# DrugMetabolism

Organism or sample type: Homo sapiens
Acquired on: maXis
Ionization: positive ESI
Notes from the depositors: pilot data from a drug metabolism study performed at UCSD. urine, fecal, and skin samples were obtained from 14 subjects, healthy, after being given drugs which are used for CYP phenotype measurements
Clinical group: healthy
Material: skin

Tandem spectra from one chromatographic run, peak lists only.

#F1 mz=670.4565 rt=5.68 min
186.119 4
207.155 1
365.136 2
667.367 2
667.455 4
667.511 4
667.584 1
667.791 3
667.972 2
668.129 2
668.384 3
668.476 2
668.514 2
670.456 100

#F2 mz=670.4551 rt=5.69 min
175.130 2
215.141 2
244.165 2
325.204 1
365.139 2
660.458 1
667.376 2
667.469 5
667.917 1
668.127 3
668.392 2
668.466 6
668.535 3
670.455 100

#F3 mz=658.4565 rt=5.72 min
81.027 40
115.072 71
117.089 52
175.127 29
185.114 100
186.122 42
214.137 60
215.140 39
244.167 37
331.225 32
389.249 33
445.281 48
505.332 30
655.433 47

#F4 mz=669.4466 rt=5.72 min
325.198 7
365.138 8
433.376 4
445.316 4
447.298 5
665.496 5
666.438 17
666.501 19
666.740 5
667.081 4
667.454 26
667.638 7
667.787 25
669.447 100

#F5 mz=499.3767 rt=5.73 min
161.079 1
165.162 1
261.112 1
307.172 1
324.305 1
459.327 17
460.326 6
460.369 1
479.338 1
496.339 1
497.271 2
497.358 9
497.821 1
499.375 100

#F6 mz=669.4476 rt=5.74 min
87.037 8
171.100 6
227.128 24
325.202 8
397.225 12
415.233 10
483.367 7
653.460 7
666.453 22
666.733 7
667.454 37
667.641 6
667.791 17
669.447 100

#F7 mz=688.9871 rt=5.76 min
99.076 31
117.087 44
157.102 32
175.133 67
186.123 100
215.144 52
233.174 44
244.162 54
273.187 43
389.254 32
505.333 52
621.415 39
685.472 51
686.480 35

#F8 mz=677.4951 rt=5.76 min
115.072 11
117.086 33
118.093 8
137.106 16
166.126 18
175.133 32
204.153 19
233.177 27
337.106 63
365.137 100
366.142 23
674.490 7
675.421 7
675.484 12

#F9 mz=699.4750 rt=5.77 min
117.091 4
175.129 3
227.124 3
311.300 7
331.222 4
337.100 5
679.479 3
696.426 6
696.465 6
696.998 5
697.042 4
697.214 3
697.498 9
699.477 100

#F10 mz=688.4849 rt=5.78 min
81.026 52
99.076 35
117.087 100
175.132 72
186.123 95
215.143 89
244.164 65
273.184 46
448.294 28
505.344 33
679.453 27
685.476 34
685.502 37
688.494 42

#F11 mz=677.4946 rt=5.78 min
99.076 18
108.082 46
117.087 56
137.105 56
146.106 14
166.128 18
175.131 50
204.153 34
233.175 49
262.202 15
291.214 16
337.102 56
365.139 100
366.141 23

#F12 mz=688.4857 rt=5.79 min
117.086 80
157.105 46
175.132 33
186.124 100
215.143 84
233.176 44
244.164 61
273.189 41
331.228 31
389.254 33
447.291 37
505.332 43
563.382 33
685.457 23

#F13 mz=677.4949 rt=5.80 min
99.077 25
101.092 21
108.082 65
115.071 38
117.088 54
137.105 62
166.128 32
175.132 100
204.154 22
233.174 63
291.215 26
337.102 38
365.135 65
367.271 19

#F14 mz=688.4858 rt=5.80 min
117.088 43
157.102 35
175.132 39
186.123 100
215.145 59
233.176 22
244.165 42
273.188 36
302.207 18
389.252 20
447.295 22
505.335 25
686.453 33
686.950 22

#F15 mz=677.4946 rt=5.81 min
99.076 24
108.082 52
115.072 30
117.087 59
137.104 58
157.122 17
166.127 34
175.131 100
204.153 60
233.175 90
262.197 18
291.215 24
337.105 42
365.137 96

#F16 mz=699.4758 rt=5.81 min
117.088 2
157.100 1
175.134 1
186.122 2
233.172 1
244.169 2
273.183 2
337.104 1
505.333 1
696.484 1
696.998 4
697.446 1
697.505 3
699.477 100

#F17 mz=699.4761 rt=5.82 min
89.055 2
115.073 2
159.136 1
175.133 2
186.125 2
273.186 1
337.107 2
360.255 2
688.489 1
688.988 1
696.487 2
697.397 1
697.499 3
699.476 100

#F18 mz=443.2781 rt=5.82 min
99.072 4
135.111 5
137.096 5
217.184 8
257.225 5
343.301 5
389.186 6
396.335 5
397.324 5
440.342 4
440.399 11
441.280 5
441.371 75
443.279 100

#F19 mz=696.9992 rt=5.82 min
81.027 27
143.106 22
157.101 22
215.145 75
217.102 23
244.166 19
273.157 20
389.259 21
425.222 22
693.513 40
694.475 25
694.518 30
695.457 100
696.998 33

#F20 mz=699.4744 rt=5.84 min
117.088 3
157.120 2
175.129 5
185.113 2
215.145 2
244.168 2
265.169 1
337.105 2
696.447 2
696.491 2
696.997 2
697.506 3
697.553 1
699.476 100

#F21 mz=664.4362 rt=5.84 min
83.081 34
108.079 29
117.087 84
159.130 25
175.132 47
307.318 24
322.209 34
325.192 39
337.108 24
365.139 40
391.309 29
661.459 65
661.497 58
662.443 100

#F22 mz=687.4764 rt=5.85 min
115.072 51
117.086 47
173.114 36
175.133 53
185.115 95
186.123 78
215.145 62
233.176 54
445.282 41
447.289 46
684.453 100
684.955 67
685.460 36
687.487 41

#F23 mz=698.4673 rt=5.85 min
101.091 5
175.128 5
337.110 6
389.257 4
401.234 5
695.409 15
695.482 14
695.522 8
695.997 7
696.409 9
696.446 11
696.523 5
696.931 5
698.467 100

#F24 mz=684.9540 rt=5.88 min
117.089 30
185.112 21
215.145 22
225.036 21
297.021 75
315.038 57
371.095 27
427.161 37
483.224 34
613.352 39
681.494 22
682.476 36
683.417 26
684.954 100

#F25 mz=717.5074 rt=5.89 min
81.025 33
101.092 29
117.087 100
157.103 31
175.131 38
186.123 94
215.143 54
233.174 40
244.166 38
302.212 26
389.247 27
715.507 43
715.543 51
717.502 30

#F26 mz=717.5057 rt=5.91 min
117.087 97
157.103 31
175.134 39
186.124 81
215.145 100
233.178 32
244.167 53
273.193 30
389.260 36
447.293 70
505.337 40
563.378 31
679.462 37
715.529 29

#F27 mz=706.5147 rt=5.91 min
108.082 39
115.072 21
117.087 100
137.105 54
157.118 19
166.125 54
175.132 69
195.145 19
204.153 21
233.175 62
337.107 37
365.137 48
702.948 22
703.522 24

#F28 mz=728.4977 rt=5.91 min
117.088 4
157.104 2
175.131 3
195.145 2
233.174 4
273.188 3
337.105 22
724.969 3
725.406 3
725.481 3
726.017 3
726.440 2
726.517 5
728.496 100

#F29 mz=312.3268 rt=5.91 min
89.054 4
99.112 5
111.074 4
123.080 7
149.059 40
169.098 4
172.113 5
195.138 4
229.197 5
257.206 6
275.208 4
291.212 4
293.211 4
312.324 100

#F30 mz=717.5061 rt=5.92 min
117.088 58
157.097 26
157.121 22
175.131 40
186.122 100
215.145 66
233.174 24
244.165 56
273.186 45
389.253 27
447.295 28
505.335 25
563.374 26
621.415 30

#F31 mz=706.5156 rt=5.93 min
99.076 26
108.082 50
115.073 38
117.087 100
137.104 46
157.121 32
166.126 48
175.131 96
204.153 49
233.175 93
262.197 39
291.218 43
365.135 54
702.956 31

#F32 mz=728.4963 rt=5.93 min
99.076 2
115.072 2
117.088 3
157.120 2
175.132 3
186.123 3
302.208 2
337.105 2
724.973 3
725.420 2
725.471 3
726.017 3
726.517 3
728.497 100

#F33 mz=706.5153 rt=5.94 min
99.077 19
101.093 14
108.082 50
115.072 21
117.088 91
137.105 39
157.119 24
166.126 43
175.132 92
204.152 41
233.174 100
262.197 35
291.218 19
365.136 26

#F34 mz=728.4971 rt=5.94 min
117.089 3
175.131 1
186.123 2
215.146 2
233.172 1
273.188 2
331.231 1
563.378 2
724.969 3
725.473 3
725.489 3
726.023 2
726.516 4
728.497 100

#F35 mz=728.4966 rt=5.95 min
108.082 2
117.087 2
166.127 2
175.130 4
186.123 3
244.165 2
273.187 3
302.207 2
447.294 2
724.968 2
725.481 2
726.019 3
726.516 4
728.495 100

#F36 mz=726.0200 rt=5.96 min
99.078 46
115.071 37
117.087 100
137.103 39
157.120 29
166.126 56
175.131 86
186.120 30
195.147 63
215.150 37
233.174 98
723.506 35
724.465 67
726.015 38

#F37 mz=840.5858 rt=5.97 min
117.086 6
133.083 11
309.279 12
533.367 5
543.358 3
836.534 6
836.627 4
837.530 4
837.626 9
838.109 13
838.534 5
838.604 19
838.693 3
840.584 100

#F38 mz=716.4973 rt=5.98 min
115.072 39
117.088 72
175.132 71
185.116 69
186.122 100
215.145 67
244.163 43
302.205 31
389.255 36
447.294 44
505.332 32
713.470 95
713.975 80
714.478 41

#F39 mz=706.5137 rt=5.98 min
87.040 34
99.078 22
101.093 22
108.082 79
115.073 41
117.089 92
137.104 52
157.119 39
166.124 22
175.132 83
204.154 30
233.177 100
291.208 34
365.136 79

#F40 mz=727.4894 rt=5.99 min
99.078 21
101.093 10
117.088 16
137.106 13
175.131 20
195.148 11
233.175 16
253.846 9
273.190 17
349.254 10
724.466 8
724.968 10
725.517 15
727.486 100

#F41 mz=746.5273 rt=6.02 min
99.075 15
101.093 15
115.071 18
175.130 20
186.124 43
215.142 17
233.174 24
244.164 35
447.299 11
448.303 13
563.374 14
743.572 29
744.527 21
744.846 100

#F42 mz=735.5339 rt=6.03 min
87.040 30
101.093 35
108.084 31
117.087 70
137.104 33
166.127 27
175.133 100
215.148 22
233.173 63
262.194 32
291.219 30
305.871 31
467.309 32
733.541 88

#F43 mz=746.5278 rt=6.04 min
117.087 47
157.119 17
175.131 27
186.123 51
215.143 39
233.172 24
244.168 36
273.189 23
291.214 16
302.207 16
447.299 14
505.335 17
737.502 17
744.840 100

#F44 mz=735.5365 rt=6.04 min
87.039 18
108.082 54
115.073 28
117.088 70
137.105 41
175.132 100
195.149 23
204.154 31
233.175 75
262.197 23
291.215 35
438.296 21
733.512 19
733.547 33

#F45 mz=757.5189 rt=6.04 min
117.089 5
133.084 2
159.143 2
175.133 5
186.123 2
215.149 2
273.188 3
445.318 3
753.490 9
754.492 17
755.039 6
755.489 6
755.548 7
757.517 100

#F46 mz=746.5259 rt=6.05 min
117.089 40
157.120 22
175.131 29
186.122 58
215.144 50
233.176 22
244.165 69
273.188 41
302.208 23
389.255 19
447.294 28
621.419 21
679.462 20
744.843 100

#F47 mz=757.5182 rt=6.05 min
115.070 2
117.087 4
157.120 2
175.133 2
273.187 1
283.263 3
447.285 2
753.487 5
754.495 9
755.033 2
755.501 8
755.606 2
755.838 2
757.517 100

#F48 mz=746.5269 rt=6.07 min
99.076 27
117.088 48
157.100 29
175.130 49
186.122 100
215.144 79
233.174 46
244.166 77
273.187 66
302.206 30
447.292 38
505.339 29
563.382 26
744.844 77

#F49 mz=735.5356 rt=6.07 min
87.039 24
99.076 24
101.090 18
108.082 51
115.073 29
117.088 71
137.104 34
157.118 32
166.129 35
175.131 100
204.153 44
233.174 82
262.193 22
291.217 42

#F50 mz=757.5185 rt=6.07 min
99.077 2
117.082 1
175.131 2
186.120 2
233.173 1
244.164 1
273.187 1
283.269 2
447.295 2
753.489 4
754.492 7
755.032 3
755.524 4
757.517 100

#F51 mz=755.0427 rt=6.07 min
99.077 3
175.129 4
186.122 8
244.162 3
302.206 4
337.103 5
389.254 4
445.314 6
489.343 3
505.337 4
737.505 4
751.568 4
753.485 100
755.050 11

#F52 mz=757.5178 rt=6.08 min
108.082 1
117.088 4
175.133 2
244.167 2
273.188 3
291.216 1
505.331 1
753.490 5
754.492 8
754.553 1
755.033 3
755.512 3
755.555 5
757.519 100

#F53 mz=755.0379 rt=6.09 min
101.092 4
186.124 7
215.143 5
244.165 5
291.216 4
302.206 5
331.225 5
445.314 5
489.345 6
563.367 4
751.507 5
752.561 5
753.487 100
755.039 9

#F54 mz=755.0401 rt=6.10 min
117.085 5
157.103 3
186.121 3
273.187 4
389.262 3
401.293 4
411.142 3
445.309 9
447.296 4
489.338 5
563.377 5
751.520 5
753.488 100
755.044 12

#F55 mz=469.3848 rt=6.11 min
120.081 3
139.153 2
187.034 6
197.125 2
211.165 5
261.101 3
278.793 2
327.193 10
449.405 3
466.533 2
467.329 5
467.364 12
467.542 3
469.385 100

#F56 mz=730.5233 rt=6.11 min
87.039 38
99.078 22
108.082 48
115.071 27
117.087 93
137.104 36
157.119 16
166.126 34
175.132 100
186.123 23
204.153 20
215.147 16
233.177 40
291.218 17

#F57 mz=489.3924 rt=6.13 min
85.097 7
108.080 11
173.069 6
179.101 5
189.156 8
219.120 5
311.228 6
312.227 5
349.170 10
486.401 7
487.280 6
487.363 46
487.412 8
489.392 100

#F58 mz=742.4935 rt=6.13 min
115.072 23
117.088 19
175.128 17
186.121 41
215.145 19
244.166 15
273.189 21
302.204 15
447.299 21
739.525 22
739.560 20
740.027 21
740.547 24
742.496 100

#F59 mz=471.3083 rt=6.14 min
117.088 4
187.037 2
196.071 3
197.146 2
215.088 3
231.141 2
245.995 2
451.356 3
453.484 2
455.199 3
457.360 2
468.391 4
469.391 12
471.311 100

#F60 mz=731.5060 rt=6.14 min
87.040 32
108.082 31
115.071 28
117.088 100
137.105 35
166.124 32
175.130 72
200.120 23
215.153 21
233.177 62
273.190 21
447.293 21
505.335 23
731.506 21

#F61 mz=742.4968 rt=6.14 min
117.087 23
200.120 18
215.144 27
233.175 34
244.168 15
302.205 19
505.331 20
737.505 18
739.522 42
739.571 52
740.014 21
740.526 29
740.570 27
742.495 100

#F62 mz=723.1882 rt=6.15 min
99.076 21
108.082 40
115.072 39
117.088 100
137.105 29
157.119 18
159.136 18
166.128 27
175.129 96
195.147 19
204.154 16
233.174 62
291.215 21
721.523 28

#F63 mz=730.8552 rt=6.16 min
87.040 26
108.083 72
117.087 100
137.104 37
157.119 37
166.128 38
175.133 70
186.123 31
195.149 28
200.119 28
233.177 43
447.300 26
727.504 24
727.601 45

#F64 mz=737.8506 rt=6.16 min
99.077 61
108.080 50
117.087 49
137.104 39
175.130 39
204.152 38
233.176 87
247.830 81
273.187 44
291.214 34
409.269 75
438.284 42
467.309 100
525.350 35

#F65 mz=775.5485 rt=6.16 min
117.087 25
186.123 26
215.146 54
233.174 24
244.168 30
273.190 34
283.264 58
447.286 35
496.328 26
563.375 35
771.630 100
772.635 79
773.552 42
773.641 57

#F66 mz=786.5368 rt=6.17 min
186.128 6
234.865 4
337.111 4
365.139 15
366.142 5
775.542 4
782.587 5
783.548 46
783.874 33
784.051 31
784.211 33
784.502 5
784.551 25
786.541 100

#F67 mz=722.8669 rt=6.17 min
99.076 20
108.084 23
115.073 30
117.088 100
137.103 17
166.126 14
175.130 71
195.149 12
204.152 12
233.174 57
234.180 15
262.199 15
291.219 34
407.303 12

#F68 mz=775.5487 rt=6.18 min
117.086 67
175.131 67
186.123 83
215.145 100
233.175 39
244.166 94
273.188 81
302.205 45
331.229 38
505.336 50
563.381 39
621.419 59
771.637 47
772.634 72

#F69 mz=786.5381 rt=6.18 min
117.091 4
175.132 3
215.150 2
365.135 3
366.141 3
782.547 4
783.540 31
783.595 8
783.873 18
784.058 19
784.209 14
784.551 21
784.874 3
786.538 100

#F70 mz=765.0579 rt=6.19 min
99.075 24
108.081 75
115.072 34
117.087 78
137.104 50
157.121 18
166.126 19
175.132 97
204.154 32
233.173 100
262.195 27
291.220 33
761.545 35
762.035 23

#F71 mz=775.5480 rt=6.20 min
117.087 66
157.101 44
175.132 80
186.123 67
215.144 80
233.174 37
244.164 100
273.188 62
302.209 48
389.258 39
505.335 32
563.371 38
621.420 41
771.633 31

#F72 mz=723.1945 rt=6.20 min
87.039 23
99.078 25
108.083 42
115.070 26
117.087 100
137.105 20
157.121 22
159.134 17
166.127 27
175.133 59
233.173 48
234.177 13
291.213 19
483.354 11

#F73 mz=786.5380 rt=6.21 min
186.126 1
215.139 1
273.183 1
302.210 2
331.226 1
365.143 2
505.335 2
589.541 1
783.537 9
783.877 7
784.062 7
784.202 5
784.555 7
786.541 100

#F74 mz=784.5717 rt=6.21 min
99.077 45
175.131 72
186.122 78
233.178 59
244.153 42
302.709 53
365.136 100
389.258 63
505.338 49
588.536 89
621.418 50
781.578 71
782.551 62
782.582 58

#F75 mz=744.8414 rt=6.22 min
101.091 9
117.088 14
175.129 20
233.180 12
325.209 7
337.104 7
344.904 9
380.245 11
438.290 7
731.533 7
741.506 7
741.578 14
743.182 11
744.842 100

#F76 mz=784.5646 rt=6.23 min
117.088 74
175.131 63
186.125 53
233.178 64
273.193 45
302.204 57
365.134 100
389.257 68
563.369 48
621.419 50
679.463 59
781.574 68
782.555 47
783.046 61

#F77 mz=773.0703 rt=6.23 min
117.088 75
175.133 60
186.122 83
215.142 82
233.173 47
244.166 100
273.187 70
302.208 57
331.224 36
389.255 53
447.293 58
505.337 56
621.422 43
679.451 39

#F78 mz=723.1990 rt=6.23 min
87.041 15
99.077 17
101.091 18
108.082 52
115.071 24
117.088 71
137.103 34
166.126 26
175.131 100
204.154 14
233.175 35
291.217 32
425.311 13
721.507 15

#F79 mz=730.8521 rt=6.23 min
99.078 48
108.081 93
117.088 100
137.105 85
166.126 54
175.132 60
186.126 42
195.148 47
195.801 40
233.173 69
273.192 40
679.466 31
727.605 78
728.615 36

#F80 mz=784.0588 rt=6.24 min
117.086 17
175.129 37
233.174 24
244.162 24
273.186 18
283.262 18
302.213 16
365.134 21
389.253 19
563.377 22
621.418 16
781.568 16
781.616 37
784.058 100

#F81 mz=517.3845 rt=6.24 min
117.088 10
123.044 8
166.125 8
221.140 9
233.114 77
233.173 9
313.188 8
347.182 8
365.139 8
447.300 7
477.309 8
515.382 11
515.433 9
517.386 100

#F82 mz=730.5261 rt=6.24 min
99.076 29
108.082 50
115.071 27
117.088 100
137.105 47
166.126 60
175.132 72
186.122 35
195.148 30
215.146 37
233.175 51
291.211 26
505.336 32
727.606 51

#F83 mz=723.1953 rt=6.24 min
87.038 19
99.076 24
101.092 23
108.082 35
115.072 24
117.088 73
137.104 30
157.119 22
166.125 27
175.133 100
195.144 18
233.174 66
291.220 26
425.312 13

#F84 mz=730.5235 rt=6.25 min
99.077 43
108.082 100
115.072 42
117.087 73
137.105 73
157.119 56
166.125 85
175.130 71
186.120 45
195.146 41
215.146 55
233.175 44
727.609 61
728.608 56

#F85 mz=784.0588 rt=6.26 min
175.132 72
244.167 29
291.214 28
331.235 21
365.137 26
447.294 38
505.337 21
563.371 25
737.499 21
776.062 23
781.603 25
781.879 26
782.212 24
784.060 100

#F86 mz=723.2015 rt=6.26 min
87.039 13
99.077 33
108.082 54
115.071 21
117.087 87
137.105 25
157.122 22
166.129 31
175.133 100
195.145 13
204.149 13
233.173 41
349.263 19
721.517 14

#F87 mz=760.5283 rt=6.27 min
87.039 26
101.092 15
108.084 44
115.071 27
117.087 95
137.103 32
157.119 47
166.124 25
175.132 100
204.153 32
233.173 67
262.195 26
291.216 42
367.269 17

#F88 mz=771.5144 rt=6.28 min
117.087 55
157.119 25
175.131 69
186.121 28
215.146 47
233.173 30
244.166 47
273.187 47
447.292 35
505.334 30
621.424 31
679.463 32
769.668 33
771.519 100

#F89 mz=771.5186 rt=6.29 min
115.073 41
117.088 96
186.121 71
215.146 96
244.165 61
273.187 40
302.210 41
389.256 43
447.292 56
505.339 60
621.412 40
679.459 42
769.674 53
771.520 100

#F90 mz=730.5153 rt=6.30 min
99.077 42
108.082 74
115.072 46
117.088 79
137.104 72
166.127 76
175.131 100
186.124 34
195.148 72
215.148 70
233.175 70
505.333 35
727.600 62
728.615 67

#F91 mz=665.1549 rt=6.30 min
87.041 26
108.083 37
115.072 32
117.088 100
137.106 28
166.125 25
175.133 57
291.223 24
357.266 30
365.135 22
401.288 26
662.466 29
663.468 57
663.520 64
